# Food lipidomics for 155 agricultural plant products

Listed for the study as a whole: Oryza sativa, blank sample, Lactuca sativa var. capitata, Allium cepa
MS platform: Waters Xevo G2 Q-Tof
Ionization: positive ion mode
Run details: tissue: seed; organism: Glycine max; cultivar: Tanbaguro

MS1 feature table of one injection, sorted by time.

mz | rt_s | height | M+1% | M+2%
243.1250 | 165 | 9.6e2 | - | -
165.0913 | 165 | 8.3e2 | - | -
690.4965 | 165 | 6.2e2 | - | -
645.4940 | 165 | 5.8e2 | - | -
385.3494 | 165 | 5.7e2 | - | -
144.9837 | 165 | 1.4e3 | - | -
121.1237 | 165 | 8.5e2 | - | -
137.0965 | 165 | 8.3e2 | - | -
394.2166 | 165 | 8.3e2 | - | -
900.8084 | 165 | 7.4e2 | - | -
283.2600 | 165 | 6.2e2 | - | -
304.1746 | 165 | 5.9e2 | - | -
257.2162 | 165 | 5.9e2 | - | -
188.9584 | 165 | 1.7e3 | - | -
213.1148 | 165 | 9.8e2 | - | -
197.1137 | 165 | 9.6e2 | - | -
146.9836 | 165 | 5.8e2 | - | -
251.1838 | 165 | 1.2e3 | - | -
260.1500 | 165 | 1.1e3 | - | -
167.1082 | 165 | 1.1e3 | - | -
101.0607 | 165 | 9.6e2 | - | -
387.1402 | 165 | 8.9e2 | - | -
303.2280 | 165 | 8.8e2 | - | -
389.1451 | 165 | 8.8e2 | - | -
239.1275 | 165 | 8.7e2 | - | -
241.1067 | 165 | 7.2e2 | - | -
690.5088 | 165 | 5.4e2 | - | -
190.9597 | 166 | 1.4e3 | - | -
246.1697 | 166 | 9.6e2 | - | -
211.0982 | 166 | 8.6e2 | - | -
566.3914 | 166 | 8.4e2 | - | -
269.1338 | 166 | 7.0e2 | - | -
113.0624 | 166 | 6.9e2 | - | -
185.0807 | 166 | 6.9e2 | - | -
678.4709 | 166 | 5.4e2 | - | -
157.0837 | 166 | 9.4e2 | - | -
199.0966 | 166 | 7.7e2 | - | -
788.5354 | 166 | 6.0e2 | 59 | -
255.1235 | 166 | 5.6e2 | - | -
814.5539 | 166 | 1.8e3 | - | -
226.1798 | 166 | 8.4e2 | - | -
111.0808 | 166 | 6.6e2 | - | -
225.1439 | 166 | 6.4e2 | - | -
408.2972 | 167 | 1.0e3 | - | -
191.1428 | 167 | 9.1e2 | - | -
197.1179 | 167 | 8.7e2 | - | -
169.1221 | 167 | 7.0e2 | - | -
187.1323 | 167 | 6.8e2 | - | -
125.0965 | 167 | 6.8e2 | - | -
225.1520 | 167 | 6.7e2 | - | -
171.0688 | 167 | 6.3e2 | - | -
253.1795 | 167 | 5.5e2 | - | -
163.1483 | 167 | 5.5e2 | - | -
318.1890 | 167 | 8.5e2 | - | -
244.1937 | 167 | 8.2e2 | - | -
129.0965 | 167 | 6.8e2 | - | -
290.1523 | 167 | 6.5e2 | - | -
183.1416 | 167 | 5.7e2 | - | -
170.1299 | 167 | 1.9e3 | - | -
444.3784 | 167 | 1.3e3 | - | -
173.1343 | 167 | 1.3e3 | - | -
814.5682 | 167 | 1.2e3 | 70 | -
253.1399 | 167 | 9.3e2 | - | -
262.1664 | 167 | 7.4e2 | - | -
269.1383 | 167 | 1.1e3 | - | -
237.1494 | 167 | 9.6e2 | - | -
153.0920 | 167 | 9.5e2 | - | -
209.1512 | 167 | 9.5e2 | - | -
211.1671 | 167 | 6.6e2 | - | -
139.0502 | 168 | 1.2e3 | - | -
209.1548 | 168 | 1.0e3 | - | -
288.1822 | 168 | 9.0e2 | - | -
408.3109 | 168 | 8.2e2 | - | -
215.1255 | 168 | 7.9e2 | - | -
171.1474 | 168 | 1.5e3 | - | -
262.1617 | 168 | 1.4e3 | - | -
171.1020 | 168 | 9.2e2 | - | -
284.2945 | 168 | 9.3e2 | - | -
173.0837 | 168 | 9.0e2 | - | -
199.1673 | 168 | 9.0e2 | - | -
267.1533 | 168 | 1.2e3 | - | -
185.1246 | 168 | 5.6e2 | - | -
338.3405 | 169 | 1.7e3 | 20 | -
816.5720 | 169 | 9.9e2 | - | -
193.1471 | 169 | 6.3e2 | - | -
311.2935 | 169 | 1.2e3 | - | -
195.1017 | 169 | 6.9e2 | - | -
385.3466 | 169 | 6.1e2 | - | -
244.1624 | 169 | 5.8e2 | - | -
157.0874 | 169 | 9.4e2 | - | -
197.1210 | 169 | 7.8e2 | - | -
119.0900 | 169 | 6.6e2 | - | -
181.1257 | 169 | 6.5e2 | - | -
271.1897 | 170 | 5.7e2 | - | -
195.1388 | 170 | 5.7e2 | - | -
109.0659 | 170 | 5.6e2 | - | -
193.1208 | 170 | 6.8e2 | - | -
243.1622 | 170 | 6.3e2 | - | -
328.3121 | 170 | 8.6e2 | - | -
171.1359 | 170 | 7.5e2 | - | -
